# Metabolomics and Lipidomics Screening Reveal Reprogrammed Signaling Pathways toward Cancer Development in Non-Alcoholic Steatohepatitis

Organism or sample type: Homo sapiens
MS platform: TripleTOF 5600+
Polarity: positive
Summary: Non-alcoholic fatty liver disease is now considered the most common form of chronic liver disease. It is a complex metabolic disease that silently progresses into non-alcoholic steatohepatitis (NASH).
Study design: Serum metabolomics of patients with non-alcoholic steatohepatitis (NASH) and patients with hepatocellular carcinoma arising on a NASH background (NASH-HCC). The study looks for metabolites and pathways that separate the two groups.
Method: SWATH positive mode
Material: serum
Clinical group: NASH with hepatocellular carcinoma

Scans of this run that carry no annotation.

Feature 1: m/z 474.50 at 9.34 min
>30%: [465.280; 459.274; 457.272; 456.771; 453.208; 447.119; 446.122; 445.119; 429.091; 341.017; 177.111; 133.085; 89.059]
5-30%: [472.271; 470.269; 467.233; 462.155; 460.172; 458.294; 431.090; 430.091; 369.124; 343.010; 342.019; 295.106; 281.051; 221.083; 147.065]

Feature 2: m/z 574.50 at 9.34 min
>30%: [570.296; 569.294; 567.333; 562.347; 553.832]
5-30%: [571.295; 568.334; 567.832; 565.295; 564.351; 562.846; 560.827; 560.326; 559.306; 555.262; 554.827; 554.332; 553.321; 553.227; 546.326; 545.316; 543.306; 539.266; 195.124; 177.112; 133.086; 89.059]

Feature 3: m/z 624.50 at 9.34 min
>30%: [620.753; 620.369; 620.252; 619.870; 619.754; 611.358; 611.182; 610.179; 606.873; 606.368; 598.358; 597.856; 589.343; 497.207; 355.069; 177.111; 166.086; 133.086; 120.081; 89.060]
5-30%: [620.867; 616.832; 612.185; 611.859; 611.246; 608.376; 608.320; 607.373]

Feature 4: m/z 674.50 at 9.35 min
>30%: [672.916; 672.408; 671.325; 670.329; 669.301; 664.395; 663.895; 660.860; 657.371; 657.267; 655.384; 655.297; 653.379; 652.852; 652.356; 651.397; 650.900; 650.405; 643.391; 642.388; 641.883; 633.360; 429.093; 327.200; 324.154; 177.089; 133.086; 89.059]

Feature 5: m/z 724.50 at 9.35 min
>30%: [718.261; 717.367; 713.315; 700.282; 699.779; 699.284; 698.780; 177.086]
5-30%: [720.433; 719.384; 719.263; 718.758; 718.368; 717.767; 715.336; 715.134; 714.344; 710.433; 710.255; 709.767; 705.280; 703.448; 700.760; 671.404; 655.265; 654.752; 324.154; 120.080]

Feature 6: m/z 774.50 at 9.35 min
>30%: [763.408; 761.389; 759.240; 758.221; 757.352]
5-30%: [770.856; 770.463; 770.230; 769.468; 769.253; 768.451; 767.706; 767.464; 766.447; 765.716; 762.404; 762.143; 760.204; 759.364; 758.989; 758.356; 758.266; 755.347; 753.341; 752.451; 751.724; 751.239; 687.171]

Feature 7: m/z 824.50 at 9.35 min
>30%: [807.433; 806.419; 805.419; 801.390]
5-30%: [822.505; 822.251; 822.013; 821.763; 821.527; 821.016; 818.478; 816.492; 815.259; 814.748; 813.497; 813.295; 812.701; 812.503; 811.487; 808.455; 804.685; 803.509; 803.394; 802.389; 801.734; 801.476; 800.476; 797.251]

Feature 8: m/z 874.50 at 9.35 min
>30%: [872.539; 869.522; 868.519; 851.444; 850.454]
5-30%: [874.504; 870.285; 869.309; 867.010; 865.502; 864.035; 861.502; 857.515; 857.296; 857.032; 856.786; 856.522; 855.511; 854.520; 854.029; 853.784; 853.527; 853.283; 853.033; 852.509; 852.002; 851.062; 848.272]

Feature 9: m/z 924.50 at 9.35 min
>30%: [912.531]
5-30%: [921.328; 920.319; 919.813; 918.571; 918.308; 917.486; 917.341; 916.553; 916.044; 915.554; 915.042; 914.553; 913.552; 912.062; 910.262; 909.806; 909.568; 909.321; 909.062; 908.565; 908.292; 907.798; 907.550; 907.441; 904.797; 902.288; 901.564]

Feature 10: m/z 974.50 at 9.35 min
>30%: [957.556; 956.558]
5-30%: [972.587; 971.415; 970.586; 967.486; 967.302; 967.093; 965.504; 964.590; 961.530; 961.363; 960.595; 960.098; 959.601; 958.537; 958.074; 957.825; 956.329; 954.546; 953.570; 952.251; 951.579; 949.568; 946.909; 946.070; 939.548; 937.571]

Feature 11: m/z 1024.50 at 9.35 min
>30%: [1024.492; 1021.500; 1021.312; 1020.341; 1019.594; 1019.284; 1018.608; 1017.372; 1017.298; 1017.114; 1016.990; 1014.478; 1014.124; 1011.299; 1010.555; 1009.331; 1009.117; 1008.579; 1007.922; 1005.926; 1005.560; 1005.122; 1004.485; 1003.252; 1002.370; 1002.070; 1001.583; 1001.175]

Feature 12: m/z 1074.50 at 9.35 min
>30%: [1070.303; 1070.047; 1068.569; 1067.537; 1067.375; 1065.557; 1064.695; 1063.637; 1061.828; 1059.327; 1059.012; 1058.420; 1057.900; 1057.626; 1056.932; 1056.389; 1054.520; 1053.536; 1046.424; 1045.574; 1045.423; 1038.354; 928.351; 927.369; 926.358; 870.354; 869.322; 740.297]

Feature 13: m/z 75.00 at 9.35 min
>30%: [59.052]
5-30%: [72.079; 69.044; 61.030; 60.082; 60.046; 53.003; 52.029]
<5%: [72.045; 70.068; 61.039; 58.065; 58.029; 53.038; 51.023; 50.017]

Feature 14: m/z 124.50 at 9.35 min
>30%: [118.087; 58.066]
5-30%: [121.029; 119.090; 116.068; 114.092; 107.074; 105.035; 93.059; 91.052; 79.054; 77.038; 73.066; 72.081; 67.049; 65.041; 59.073; 59.049; 55.056; 55.018]
<5%: [122.097; 109.080; 106.061; 100.080; 84.961; 72.045; 70.064; 60.047]

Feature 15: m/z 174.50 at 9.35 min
>30%: [163.041; 162.119; 157.087; 149.025; 135.046; 133.064; 117.062; 107.050; 105.070; 105.034; 91.053; 84.960; 79.054; 77.039; 73.065; 59.050]
5-30%: [170.101; 163.121; 150.091; 150.026; 135.108; 128.063; 123.080; 118.084; 115.052; 107.086; 93.067; 72.044]

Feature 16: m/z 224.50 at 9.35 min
>30%: [73.065]
5-30%: [222.114; 220.180; 219.179; 217.108; 207.161; 206.163; 205.160; 173.083; 165.055; 159.067; 155.071; 149.024; 131.107; 111.044; 93.071; 91.054; 74.069; 59.049]
<5%: [218.111; 208.167; 177.129; 141.006; 129.065; 121.065; 117.070; 95.085; 77.040]

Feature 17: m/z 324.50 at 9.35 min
>30%: [321.124; 317.119; 315.171; 311.206; 305.118; 301.123; 295.209; 283.102; 275.208; 256.100; 255.112; 240.096; 229.135; 207.037; 205.092; 199.171; 197.926; 133.083; 112.896; 111.116]
5-30%: [302.106; 283.160; 241.099; 227.123; 170.085; 169.092; 114.891; 69.068]

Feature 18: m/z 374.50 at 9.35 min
>30%: [371.223; 371.104; 361.177; 357.075; 355.073; 287.137; 267.000; 149.024; 73.047]
5-30%: [371.307; 370.122; 369.235; 366.176; 362.156; 361.143; 359.154; 356.072; 329.151; 327.203; 301.114; 279.159; 273.121; 267.994; 255.119; 167.033; 133.085; 129.059; 112.894]

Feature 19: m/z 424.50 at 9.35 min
>30%: [415.258; 414.763; 409.182; 406.256; 404.234; 299.141; 177.113; 133.085; 89.059]
5-30%: [421.247; 421.177; 419.181; 414.252; 413.265; 412.161; 406.750; 405.233; 403.188; 399.250; 393.246; 392.754; 379.197; 371.234; 295.103; 221.138; 221.086; 131.073; 87.042]

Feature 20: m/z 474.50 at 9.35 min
>30%: [446.120; 445.117; 429.086; 342.018; 341.018; 133.086; 89.058]
5-30%: [465.279; 463.153; 462.154; 460.292; 460.175; 459.276; 457.273; 456.765; 453.202; 451.229; 447.114; 444.269; 431.086; 430.087; 369.123; 281.048; 221.085; 207.032; 177.113; 175.107; 147.065]

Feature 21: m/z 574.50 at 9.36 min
>30%: [569.290; 567.327; 562.337]
5-30%: [571.289; 570.297; 569.190; 568.323; 567.828; 564.349; 563.343; 561.267; 560.322; 559.304; 554.326; 553.822; 553.324; 553.251; 545.311; 523.260; 371.216; 327.210; 287.150; 283.172; 239.145; 177.109; 133.085; 89.058; 87.044]

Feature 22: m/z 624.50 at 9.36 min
>30%: [620.754; 620.373; 620.256; 619.869; 619.753; 611.349; 611.234; 610.186; 606.874; 606.371; 598.356; 597.857; 589.344; 355.067; 177.110; 166.085; 133.085; 120.079]
5-30%: [620.872; 612.189; 611.857; 611.184; 608.382; 605.281; 589.841; 497.190; 313.152; 89.059]

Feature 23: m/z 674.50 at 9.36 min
>30%: [672.915; 672.416; 672.341; 671.829; 671.321; 669.306; 665.247; 664.393; 663.900; 661.872; 661.362; 660.865; 658.715; 657.709; 652.414; 651.394; 650.899; 650.396; 642.888; 642.384; 641.882; 633.875; 633.374; 497.205; 324.154; 177.112; 177.087; 133.086]

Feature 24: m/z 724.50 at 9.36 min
>30%: [718.259; 717.364; 700.283; 699.781; 699.281; 698.782; 177.087]
5-30%: [722.432; 719.387; 719.271; 718.759; 718.372; 717.766; 715.340; 714.341; 713.330; 710.440; 710.270; 709.765; 708.400; 705.400; 701.280; 700.779; 657.287; 654.759; 654.263; 497.205; 324.155]

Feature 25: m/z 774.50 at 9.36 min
>30%: [762.390; 761.392; 759.221; 758.371; 758.230; 757.365]
5-30%: [771.302; 770.476; 770.235; 769.982; 767.734; 767.468; 767.222; 766.469; 765.472; 764.446; 763.455; 763.398; 761.864; 760.364; 759.720; 759.462; 759.365; 756.454; 755.359; 752.468; 751.451; 742.657]

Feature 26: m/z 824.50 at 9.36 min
>30%: [806.418; 805.425; 801.387]
5-30%: [824.496; 822.272; 821.769; 821.513; 820.747; 820.498; 820.080; 819.403; 816.501; 816.130; 815.483; 813.501; 813.371; 812.480; 812.293; 811.496; 809.461; 808.447; 807.445; 805.262; 804.280; 803.379; 802.392; 801.484; 797.166]

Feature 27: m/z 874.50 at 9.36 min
>30%: [872.538; 869.516; 868.511; 851.455; 850.440]
5-30%: [872.323; 871.544; 870.523; 864.017; 863.522; 863.282; 860.268; 859.770; 857.530; 857.017; 856.789; 856.518; 856.305; 855.508; 853.778; 853.538; 853.285; 853.029; 852.513; 852.462; 850.813; 848.786; 842.519]

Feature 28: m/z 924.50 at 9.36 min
>30%: [913.547; 912.546; 909.060]
5-30%: [920.552; 920.068; 919.566; 919.050; 918.546; 918.063; 917.499; 915.523; 914.556; 912.051; 910.943; 910.311; 909.542; 909.310; 908.816; 908.568; 908.288; 907.470; 907.263; 906.246; 905.839; 905.707; 905.312; 904.289; 895.510]

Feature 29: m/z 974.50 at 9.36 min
>30%: [964.351; 957.559; 956.570]
5-30%: [971.601; 970.090; 969.609; 967.576; 966.365; 965.346; 965.055; 964.584; 963.853; 963.074; 962.085; 961.333; 960.286; 958.588; 958.534; 957.065; 956.336; 954.546; 953.072; 952.595; 951.264; 946.930; 946.585; 937.558; 933.553]

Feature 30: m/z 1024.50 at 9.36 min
>30%: [1022.460; 1021.517; 1020.584; 1019.592; 1018.615; 1017.965; 1016.377; 1014.562; 1012.271; 1010.517; 1010.086; 1008.626; 1008.533; 1007.891; 1003.587; 1003.347; 1002.243; 1000.598; 966.157]
5-30%: [1022.863; 1020.640; 1020.117; 1019.384; 1017.375; 1011.381; 1005.492; 1004.082; 1001.590]

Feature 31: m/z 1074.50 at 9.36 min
>30%: [1071.492; 1068.510; 1067.562; 1066.483; 1065.572; 1064.681; 1063.316; 1062.635; 1062.418; 1062.097; 1061.608; 1060.623; 1060.371; 1059.291; 1057.384; 1056.567; 1056.389; 1056.302; 1055.558; 1048.893; 1046.433; 1045.427; 926.369]
5-30%: [1070.473; 1067.983; 1054.668; 1039.646; 741.299]

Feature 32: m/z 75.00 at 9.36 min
>30%: [59.053]
5-30%: [73.064; 72.082; 70.065; 69.045; 61.034; 60.045; 53.002]
<5%: [72.044; 71.052; 70.048; 67.991; 65.039; 61.048; 60.988; 60.082; 60.052; 58.066; 57.054; 56.050; 55.058; 54.005; 53.039; 51.025; 50.014]

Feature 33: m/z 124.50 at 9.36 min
>30%: [118.086; 58.065]
5-30%: [122.060; 121.029; 119.087; 116.074; 114.092; 114.068; 108.079; 107.070; 106.066; 105.035; 100.077; 91.055; 89.058; 80.049; 79.055; 78.036; 77.038; 73.065; 72.082; 72.045; 70.064; 67.055; 65.037; 59.071; 59.050; 55.055]

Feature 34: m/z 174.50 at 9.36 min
>30%: [171.106; 170.097; 163.125; 163.041; 162.115; 158.095; 157.086; 156.085; 149.022; 143.080; 135.107; 135.043; 133.063; 128.061; 118.085; 107.048; 105.070; 105.035; 93.062; 91.053; 84.959; 81.071; 77.038; 73.065; 59.049]
5-30%: [134.094; 79.054; 69.071]

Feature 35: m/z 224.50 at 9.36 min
>30%: [207.157; 131.104; 73.064]
5-30%: [222.112; 220.181; 217.106; 208.162; 205.158; 177.054; 173.080; 165.056; 159.064; 155.071; 149.022; 93.069; 91.054; 77.037; 59.048]
<5%: [218.108; 203.146; 195.133; 177.127; 150.026; 133.099; 121.027; 74.068; 69.070; 55.054]

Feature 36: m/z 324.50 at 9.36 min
>30%: [321.138; 317.201; 317.118; 315.117; 309.146; 303.119; 302.112; 301.130; 283.109; 256.103; 255.118; 241.097; 199.170; 197.927; 133.084; 112.896]
5-30%: [318.212; 302.145; 291.194; 263.147; 242.091; 237.124; 188.073; 183.111; 177.111; 173.135; 129.068; 98.985]

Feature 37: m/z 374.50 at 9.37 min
>30%: [372.110; 371.107; 361.168; 356.076; 355.073; 267.001; 149.024; 133.089]
5-30%: [371.226; 370.116; 367.158; 359.262; 359.124; 357.068; 355.293; 351.923; 351.145; 341.106; 333.151; 329.157; 288.133; 287.141; 273.135; 177.116; 167.039; 147.066; 129.056; 112.895]

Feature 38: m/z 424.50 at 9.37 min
>30%: [415.258; 177.111; 133.085; 89.059]
5-30%: [422.215; 414.767; 414.254; 413.193; 409.189; 406.249; 405.175; 404.236; 402.212; 401.163; 384.232; 323.165; 299.137; 295.102; 283.170; 239.148; 221.138; 221.086; 207.032; 195.125; 175.096; 149.022; 112.895; 87.043]

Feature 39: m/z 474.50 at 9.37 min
>30%: [465.282; 445.116; 429.089; 342.018; 341.017; 177.110; 147.063; 133.084; 89.059]
5-30%: [472.282; 468.225; 462.147; 461.172; 459.281; 459.180; 458.284; 457.264; 456.769; 453.211; 447.117; 446.117; 431.090; 430.092; 369.119; 343.022; 324.980; 221.083; 207.028]

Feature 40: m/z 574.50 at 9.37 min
>30%: [570.297; 569.294]
5-30%: [571.294; 568.833; 568.332; 567.825; 567.329; 567.268; 565.300; 564.803; 564.345; 564.212; 562.341; 561.321; 560.333; 555.318; 554.327; 553.834; 553.316; 545.825; 545.315; 543.309; 511.311; 327.208; 287.150; 177.111; 133.085; 89.060]

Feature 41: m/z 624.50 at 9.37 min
>30%: [620.369; 620.252; 619.867; 619.748; 613.336; 612.185; 611.853; 611.349; 611.188; 610.182; 607.373; 606.871; 606.366; 598.355; 597.862; 589.339; 355.069; 177.111; 166.085; 133.086; 120.081; 89.060]
5-30%: [620.868; 620.747; 617.331; 611.251; 608.327; 331.173]

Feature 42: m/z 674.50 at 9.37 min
>30%: [672.915; 672.412; 672.338; 671.833; 671.326; 669.311; 663.902; 661.369; 660.860; 654.760; 652.409; 652.351; 651.398; 650.899; 650.400; 642.385; 641.881; 633.877; 633.372; 177.113; 133.086]
5-30%: [665.251; 664.405; 653.350; 642.891; 429.090; 177.087; 89.059]

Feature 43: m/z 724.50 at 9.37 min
>30%: [718.262; 717.368; 713.339; 700.283; 699.783; 699.288; 698.789; 177.087]
5-30%: [719.398; 719.279; 718.771; 717.770; 715.860; 715.359; 714.676; 714.338; 711.323; 709.777; 709.412; 708.393; 705.241; 704.884; 701.347; 700.785; 690.777; 655.256; 324.156; 120.082]

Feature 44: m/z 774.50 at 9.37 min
>30%: [767.458; 761.404; 759.237; 758.360; 758.222; 757.369; 752.452]
5-30%: [770.234; 769.226; 768.476; 767.786; 766.473; 766.237; 765.976; 765.739; 765.240; 763.405; 762.407; 760.217; 758.965; 758.724; 755.476; 755.219; 753.875; 753.456; 748.883; 747.812; 503.122]

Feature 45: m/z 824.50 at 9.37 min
>30%: [807.428; 806.421; 805.426; 801.389]
5-30%: [821.762; 821.506; 821.263; 820.494; 819.488; 818.747; 816.713; 815.706; 813.480; 811.724; 811.494; 810.486; 808.440; 804.257; 803.990; 803.386; 802.395; 801.878; 800.497; 798.479]

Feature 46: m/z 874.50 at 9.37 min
>30%: [872.543; 869.518; 868.513; 853.526; 851.450; 850.451]
5-30%: [871.539; 870.305; 869.319; 867.037; 863.515; 863.411; 863.266; 862.523; 860.766; 860.536; 860.260; 857.785; 857.514; 857.315; 856.532; 855.507; 854.020; 853.776; 853.281; 853.027; 852.496; 852.277]

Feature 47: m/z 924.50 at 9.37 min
>30%: [913.534; 912.523]
5-30%: [921.812; 921.389; 918.553; 918.292; 918.172; 917.514; 916.570; 915.312; 914.534; 911.551; 910.499; 909.819; 909.319; 909.066; 908.800; 908.560; 907.546; 907.450; 905.552; 905.324; 904.795; 904.562; 902.524; 902.323; 901.567; 895.528]

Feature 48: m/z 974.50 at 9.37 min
>30%: [961.525; 957.577; 956.565; 951.931]
5-30%: [971.831; 970.098; 968.538; 966.550; 966.300; 964.595; 962.531; 961.352; 960.982; 960.588; 959.562; 958.563; 957.252; 956.812; 956.338; 955.828; 954.554; 953.529; 953.353; 952.582; 949.573; 945.293; 941.963; 940.585]

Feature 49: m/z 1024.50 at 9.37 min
>30%: [1022.561; 1021.545; 1020.879; 1020.352; 1019.613; 1017.961; 1016.603; 1015.624; 1013.340; 1012.889; 1012.103; 1011.839; 1011.118; 1010.344; 1007.787; 1003.232; 1002.889; 1001.581; 992.620]
5-30%: [1018.136; 1016.332; 1015.376; 1010.812; 1008.083; 1004.462; 1003.383; 1002.116; 997.402]

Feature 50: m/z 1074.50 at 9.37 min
>30%: [1072.672; 1072.406; 1069.538; 1069.133; 1068.599; 1067.561; 1067.412; 1065.895; 1065.514; 1064.642; 1063.958; 1063.635; 1061.667; 1057.422; 1056.540; 1056.416; 1056.373; 1055.552; 1055.396; 1054.638; 1050.894; 1050.589; 1048.365; 1045.435; 1035.164; 927.366; 926.377; 740.290]

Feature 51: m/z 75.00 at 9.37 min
>30%: [59.050]
5-30%: [73.065; 72.081; 69.044; 61.030; 60.046; 58.067; 58.030; 57.037; 53.003]
<5%: [72.049; 70.068; 68.835; 67.057; 65.037; 60.081; 60.067; 58.877; 56.964; 56.049; 55.054; 54.007; 53.039; 52.030; 51.023]
